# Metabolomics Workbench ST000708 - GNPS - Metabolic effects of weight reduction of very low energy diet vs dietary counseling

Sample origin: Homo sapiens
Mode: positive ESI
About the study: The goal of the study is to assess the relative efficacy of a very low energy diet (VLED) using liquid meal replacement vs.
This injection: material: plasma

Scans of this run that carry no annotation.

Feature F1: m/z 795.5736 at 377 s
{"ms2": [[184.0730, 15], [502.3253, 5], [601.5027, 2], [601.5312, 2], [623.4932, 7], [747.4905, 9], [784.5803, 100], [785.5856, 7], [795.5668, 25]]}

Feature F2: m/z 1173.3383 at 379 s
{"ms2": [[184.0760, 16], [629.5488, 5], [758.5635, 21], [759.5717, 15], [759.6064, 3], [780.5111, 5], [780.5347, 9], [780.5634, 17], [781.5548, 7], [781.5978, 8], [782.5451, 16], [784.5667, 100], [784.6134, 16], [785.5834, 8], [785.6047, 23], [786.5953, 35], [806.5303, 8], [806.5484, 5], [807.5673, 14], [1126.7550, 9]]}

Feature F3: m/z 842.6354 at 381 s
{"ms2": [[184.0729, 11], [657.5686, 9], [784.5812, 100], [842.6265, 26]]}

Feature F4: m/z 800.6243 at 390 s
{"ms2": [[184.0732, 16], [742.5712, 100], [800.6190, 20]]}

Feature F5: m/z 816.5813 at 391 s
{"ms2": [[184.0727, 11], [367.3170, 1], [631.5641, 26], [633.5035, 1], [675.5200, 2], [743.5748, 2], [756.5629, 1], [757.5052, 1], [757.5540, 1], [758.5632, 2], [760.5784, 1], [799.5208, 1], [814.0256, 1], [816.5837, 100]]}

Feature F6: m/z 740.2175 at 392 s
{"ms2": [[184.0759, 17], [599.5030, 100]]}

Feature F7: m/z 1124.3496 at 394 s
{"ms2": [[184.0732, 8], [705.4974, 20], [742.5639, 40], [742.5934, 17], [743.6089, 4], [758.5999, 6], [761.5825, 8], [764.5531, 100], [764.6005, 7], [765.5575, 36], [782.5836, 14]]}

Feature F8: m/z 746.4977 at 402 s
{"ms2": [[164.0068, 1], [184.0733, 8], [185.0769, 2], [186.0785, 1], [463.2180, 1], [583.5010, 1], [605.4849, 4], [703.4665, 15], [746.5065, 100]]}

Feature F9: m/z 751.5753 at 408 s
{"ms2": [[203.1792, 5], [204.1833, 3], [269.2268, 4], [270.2308, 3], [292.2997, 4], [293.3018, 4], [361.2735, 88], [362.2766, 100], [364.2639, 3], [387.2897, 5], [388.2908, 5], [390.2761, 66], [391.2792, 61], [464.3145, 3], [465.3204, 3], [484.2805, 7], [485.2841, 9], [609.5194, 5], [610.5240, 72], [733.5300, 10], [749.1501, 4]]}

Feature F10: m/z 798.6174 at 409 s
{"ms2": [[146.9832, 2], [184.0731, 49], [185.0774, 5], [391.2786, 2], [502.3281, 7], [503.3284, 4], [506.3586, 4], [603.5244, 4], [604.5446, 5], [625.5128, 8], [625.5477, 2], [626.5185, 16], [627.5206, 6], [657.5436, 3], [749.5024, 11], [749.5288, 2], [750.5104, 18], [751.5173, 8], [755.4915, 9], [755.5134, 3], [786.5952, 76], [787.6028, 100], [788.6033, 59], [789.6100, 2]]}

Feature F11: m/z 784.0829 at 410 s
{"ms2": [[184.0724, 100], [387.2915, 22], [585.5146, 16], [726.5565, 48]]}

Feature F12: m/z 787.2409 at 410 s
{"ms2": [[124.9998, 4], [184.0727, 100], [185.0757, 25], [785.0897, 10]]}

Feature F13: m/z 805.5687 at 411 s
{"ms2": [[184.0765, 2], [319.1996, 1], [443.2532, 1], [447.3025, 1], [502.3287, 16], [503.3296, 1], [504.3070, 1], [506.2875, 1], [506.3607, 13], [603.5341, 4], [620.5554, 1], [653.5282, 1], [663.4378, 5], [663.9501, 1], [664.2855, 1], [665.4509, 2], [668.2940, 1], [718.5611, 2], [718.5959, 1], [746.5494, 1], [765.4742, 1], [765.5068, 1], [786.5968, 1], [786.6266, 1], [787.6106, 1], [803.0131, 1], [805.5706, 100]]}

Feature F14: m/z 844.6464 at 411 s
{"ms2": [[184.0725, 11], [786.5980, 100], [844.6493, 23]]}

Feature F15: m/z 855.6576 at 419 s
{"ms2": [[341.3046, 6], [627.5316, 94], [768.5492, 100], [797.6186, 13], [855.6545, 70]]}

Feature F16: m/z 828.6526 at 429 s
{"ms2": [[184.0735, 11], [361.2756, 2], [468.3264, 2], [629.5584, 3], [768.5052, 2], [768.6085, 6], [768.6312, 3], [769.4973, 3], [770.6046, 100], [828.6523, 21]]}

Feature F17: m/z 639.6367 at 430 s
{"ms2": [[88.1132, 36], [264.2668, 5], [282.2773, 2], [516.5112, 1], [534.5210, 15], [552.5402, 8], [639.6318, 100]]}

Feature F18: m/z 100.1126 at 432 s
{"ms2": [[53.0410, 3], [55.0572, 100], [58.0674, 7], [83.0875, 79], [100.1136, 85]]}

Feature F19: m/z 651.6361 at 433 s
{"ms2": [[100.1158, 2], [252.2700, 3], [264.2659, 33], [282.2769, 4], [504.5097, 6], [516.5089, 10], [534.5227, 100], [552.5280, 27], [651.6445, 14]]}

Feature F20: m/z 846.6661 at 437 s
{"ms2": [[184.0723, 15], [788.6129, 100]]}

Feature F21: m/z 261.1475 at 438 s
{"ms2": [[54.9877, 3], [98.9752, 100], [99.9807, 30], [140.0044, 33], [141.0073, 39], [141.0389, 64], [158.9954, 12], [159.0337, 93], [159.9980, 34], [200.0200, 33]]}

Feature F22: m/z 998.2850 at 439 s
{"ms2": [[221.0855, 1], [223.0624, 3], [267.0008, 2], [281.0507, 12], [341.0202, 11], [355.0695, 22], [371.0991, 18], [371.1282, 2], [429.0741, 13], [429.0985, 7], [445.1213, 11], [503.0731, 1], [503.0937, 1], [503.1127, 5], [822.5275, 1], [963.2205, 3], [963.2491, 12], [998.2776, 100]]}

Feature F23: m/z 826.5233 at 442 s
{"ms2": [[184.0708, 15], [185.0757, 5], [319.2037, 3], [459.2311, 2], [627.5488, 4], [685.5417, 4], [723.4550, 5], [723.4797, 4], [766.5011, 100], [783.5354, 9]]}

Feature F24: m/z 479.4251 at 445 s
{"ms2": [[88.1130, 100], [89.1162, 25]]}

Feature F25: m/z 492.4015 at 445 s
{"ms2": [[100.1139, 4], [102.1290, 100], [149.0282, 3], [307.1043, 3], [363.1703, 13], [363.1933, 2], [419.2209, 4], [419.2359, 6], [419.2591, 3], [475.2961, 19], [492.3976, 50]]}

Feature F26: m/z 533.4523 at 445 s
{"ms2": [[89.0054, 3], [115.0203, 3], [143.0171, 22], [144.0185, 7], [263.1665, 6], [329.2156, 13], [330.2159, 15], [330.2328, 4], [516.4142, 100], [531.7653, 2], [533.4500, 91]]}

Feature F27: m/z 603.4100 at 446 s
{"ms2": [[88.1126, 100], [89.1152, 73]]}

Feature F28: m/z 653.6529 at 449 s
{"ms2": [[88.1131, 35], [264.2670, 5], [548.5135, 1], [548.5413, 12], [566.5544, 11], [588.5621, 2], [653.6564, 100]]}

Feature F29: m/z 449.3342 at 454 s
{"ms2": [[59.0632, 48], [350.3452, 1], [366.1763, 2], [410.2951, 1], [419.3093, 3], [449.3367, 100]]}

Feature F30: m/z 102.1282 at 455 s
{"ms2": [[58.0681, 6], [60.0477, 81], [60.0839, 33], [74.0982, 3], [102.1287, 100]]}

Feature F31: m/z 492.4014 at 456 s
{"ms2": [[60.0829, 3], [100.1141, 12], [102.1281, 100], [251.0477, 6], [307.1093, 9], [363.1665, 21], [363.1927, 11], [409.2295, 5], [419.2270, 23], [462.3037, 5], [475.2954, 36], [475.3405, 3], [492.4013, 80]]}

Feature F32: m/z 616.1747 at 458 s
{"ms2": [[451.8301, 1], [498.1484, 2], [557.1630, 11], [614.1853, 2], [616.1711, 100]]}

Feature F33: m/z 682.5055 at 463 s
{"ms2": [[496.2668, 8], [497.2683, 11], [497.2999, 6], [551.3201, 4], [552.3295, 9], [553.3348, 10], [608.3848, 5], [609.3948, 28], [665.4564, 100]]}

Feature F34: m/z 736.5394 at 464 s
{"ms2": [[74.0969, 2], [74.1021, 1], [178.9892, 2], [179.0043, 4], [192.9812, 1], [334.1666, 1], [387.0064, 1], [431.2816, 9], [437.3272, 2], [439.3419, 1], [463.3391, 1], [495.2530, 2], [495.2888, 2], [521.4437, 4], [547.4686, 3], [551.3322, 5], [575.4845, 3], [575.5131, 1], [579.5273, 2], [579.5562, 2], [607.3793, 3], [607.3985, 4], [611.2588, 4], [663.4447, 11], [693.5762, 3], [701.4265, 6], [701.5705, 12], [736.5414, 100]]}

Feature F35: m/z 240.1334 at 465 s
{"ms2": [[84.0829, 7], [85.0408, 45], [98.9600, 2], [103.0443, 3], [104.9745, 1], [115.0144, 5], [127.0865, 68], [139.0118, 3], [149.0212, 10], [177.0480, 4], [180.9815, 2], [198.0887, 19], [198.1216, 3], [223.1425, 4], [240.1359, 100]]}

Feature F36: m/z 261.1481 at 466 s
{"ms2": [[54.9902, 4], [98.9775, 100], [99.9789, 45], [140.0014, 17], [140.9547, 6], [141.0016, 12], [141.0452, 18], [158.9927, 9], [159.0323, 33], [160.0078, 47], [160.0407, 9], [201.0231, 14], [201.0531, 26], [201.1092, 7], [219.0973, 22], [243.1437, 15], [244.1174, 8]]}

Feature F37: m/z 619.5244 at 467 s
{"ms2": [[55.0593, 2], [95.0835, 2], [225.1193, 2], [297.1522, 2], [313.2634, 1], [313.2764, 10], [337.2747, 3], [338.2787, 7], [339.2920, 2], [353.2228, 3], [363.2879, 5], [367.3243, 2], [435.3945, 3], [509.4609, 4], [527.4838, 3], [545.4798, 2], [601.5220, 62], [619.5225, 100]]}

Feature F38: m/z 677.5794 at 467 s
{"ms2": [[59.0637, 13], [59.0692, 4], [380.2776, 6], [558.1641, 7], [576.4225, 2], [579.5291, 63], [617.1671, 46], [677.5873, 100]]}

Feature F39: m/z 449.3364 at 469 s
{"ms2": [[59.0634, 43], [215.0786, 1], [350.3488, 3], [389.0737, 2], [449.3398, 100]]}

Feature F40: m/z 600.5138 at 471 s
{"ms2": [[57.0753, 1], [133.0918, 1], [183.1737, 1], [327.2506, 12], [355.2870, 12], [383.3145, 38], [387.7089, 1], [411.3392, 1], [411.3540, 2], [415.2534, 5], [415.2676, 1], [439.3776, 26], [467.4067, 7], [467.4272, 1], [495.4237, 3], [495.4376, 1], [495.4565, 1], [523.4760, 3], [565.5078, 1], [565.5306, 2], [600.5125, 100]]}

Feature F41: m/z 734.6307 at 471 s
{"ms2": [[88.1135, 19], [177.0891, 6], [184.0740, 3], [191.1223, 4], [237.1087, 5], [356.9748, 2], [385.0054, 1], [489.3903, 6], [517.4657, 3], [517.4994, 1], [575.4992, 2], [576.4941, 28], [609.2723, 9], [609.3163, 2], [616.1691, 8], [669.3561, 1], [699.4408, 1], [734.6249, 100]]}

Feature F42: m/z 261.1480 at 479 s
{"ms2": [[54.9903, 5], [82.9974, 5], [98.9763, 100], [99.9786, 26], [140.0007, 17], [140.9668, 5], [141.0045, 18], [141.0403, 12], [158.9967, 21], [159.0344, 23], [159.0586, 7], [159.9966, 10], [160.0345, 30], [160.0482, 6], [160.0793, 4], [178.0523, 8], [184.0688, 4], [200.0155, 8], [200.0685, 8], [201.0183, 11], [201.0491, 4], [201.0638, 13], [201.0811, 9], [201.1133, 5], [202.0752, 4], [219.0492, 6], [220.0924, 4], [242.9964, 4]]}

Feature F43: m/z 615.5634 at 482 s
{"ms2": [[257.2519, 3], [312.2613, 2], [313.2704, 3], [314.2742, 21], [314.2982, 6], [315.2830, 18], [316.2759, 3], [319.1930, 2], [339.2898, 6], [340.2952, 13], [341.2916, 13], [342.3054, 3], [578.5186, 3], [579.5162, 3], [580.5237, 100], [598.5388, 10], [615.5685, 43]]}

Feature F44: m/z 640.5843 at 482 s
{"ms2": [[339.2883, 26], [340.2919, 47], [341.2961, 35], [604.5273, 2], [605.5368, 100], [623.5555, 11], [640.5804, 75]]}

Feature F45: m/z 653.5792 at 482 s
{"ms2": [[59.0642, 28], [88.1119, 38], [311.2346, 7], [339.2934, 9], [356.2894, 15], [382.3047, 18], [548.4688, 12], [553.4822, 6], [653.5726, 100]]}

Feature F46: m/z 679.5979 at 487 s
{"ms2": [[59.0630, 14], [88.1144, 3], [380.2944, 3], [581.5536, 3], [601.4929, 2], [602.5249, 2], [667.5204, 4], [667.5568, 4], [677.5035, 1], [679.5952, 100]]}

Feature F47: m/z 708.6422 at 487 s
{"ms2": [[88.0769, 10], [88.1123, 100], [89.1164, 13], [588.9863, 9], [593.5336, 31], [607.4041, 13], [663.4497, 23], [673.6625, 5], [690.5268, 29]]}

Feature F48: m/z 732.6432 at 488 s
{"ms2": [[88.1134, 78], [184.0692, 50], [185.0784, 5], [313.2762, 39], [341.3193, 51], [420.3159, 30], [591.5822, 36], [732.6355, 100]]}

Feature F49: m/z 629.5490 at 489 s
{"ms2": [[133.1026, 2], [135.1166, 1], [147.1184, 2], [163.1401, 2], [185.1309, 2], [203.1787, 5], [229.1929, 3], [250.2483, 3], [262.2522, 17], [263.2559, 12], [264.2572, 4], [264.2750, 10], [265.2708, 8], [265.2853, 2], [280.2539, 2], [281.2649, 4], [282.2783, 3], [283.2663, 3], [287.2317, 4], [313.2483, 5], [339.2879, 1], [342.2947, 1], [361.2682, 1], [387.2921, 6], [611.5239, 14], [611.5574, 4], [611.5914, 27], [629.5477, 100]]}

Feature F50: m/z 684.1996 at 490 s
{"ms2": [[73.0494, 1], [147.0651, 2], [207.0307, 3], [221.0832, 4], [266.9966, 2], [281.0507, 3], [295.1016, 1], [324.9877, 1], [326.9698, 1], [341.0150, 20], [355.0697, 11], [400.9840, 2], [415.0219, 1], [429.0870, 27], [445.1102, 1], [651.1484, 1], [684.1964, 100]]}

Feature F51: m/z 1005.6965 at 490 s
{"ms2": [[219.1740, 18], [255.1360, 16], [311.2011, 31], [367.2565, 2], [367.2808, 4], [423.3087, 3], [423.3373, 11], [643.5131, 3], [708.3433, 4], [820.5056, 14], [838.7040, 9], [876.5027, 1], [876.5504, 30], [876.5765, 5], [876.5964, 1], [920.6423, 1], [932.5582, 2], [932.5822, 2], [932.6174, 36], [988.6674, 4], [988.7526, 3], [1005.6959, 100]]}
